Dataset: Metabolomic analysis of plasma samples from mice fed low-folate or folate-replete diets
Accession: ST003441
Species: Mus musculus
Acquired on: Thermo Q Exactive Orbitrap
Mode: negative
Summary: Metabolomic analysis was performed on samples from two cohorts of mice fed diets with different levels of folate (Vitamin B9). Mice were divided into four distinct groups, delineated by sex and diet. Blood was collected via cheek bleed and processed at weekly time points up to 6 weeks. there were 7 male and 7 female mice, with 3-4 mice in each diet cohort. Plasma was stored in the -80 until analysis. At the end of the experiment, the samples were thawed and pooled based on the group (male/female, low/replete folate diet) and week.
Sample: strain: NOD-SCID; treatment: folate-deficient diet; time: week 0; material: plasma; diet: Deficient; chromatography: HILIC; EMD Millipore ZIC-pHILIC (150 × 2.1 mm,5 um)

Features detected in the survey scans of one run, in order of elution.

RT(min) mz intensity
1.66 833.579 2.1e5
1.68 125.900 4.1e5
1.68 349.276 3.3e5
1.68 293.249 3.2e5
1.68 571.167 2.5e5
1.68 323.190 2.3e5
1.68 280.258 1.8e5
1.68 93.732 1.7e5
1.68 880.576 1.7e5
1.70 862.560 4.2e5
1.70 742.542 3.9e5
1.70 339.328 2.8e5
1.70 714.512 2.6e5
1.70 367.217 2.6e5
1.70 726.516 2.3e5
1.70 741.531 1.7e5
1.70 507.273 1.4e5
1.70 71.013 1.4e5
1.70 93.845 1.3e5
1.72 397.227 4.3e5
1.72 388.156 4.2e5
1.72 79.957 3.3e5
1.72 91.065 3.2e5
1.72 764.569 3.1e5
1.72 822.580 2.9e5
1.72 333.280 2.6e5
1.72 70.314 2.2e5
1.72 298.284 2.1e5
1.72 127.897 1.7e5
1.72 94.180 1.5e5
1.72 136.863 1.3e5
1.73 447.135 5.0e5
1.73 343.228 4.3e5
1.73 790.544 3.7e5
1.73 353.201 3.6e5
1.73 832.576 3.6e5
1.73 610.375 3.5e5
1.73 390.241 3.1e5
1.73 321.244 3.1e5
1.73 761.550 2.1e5
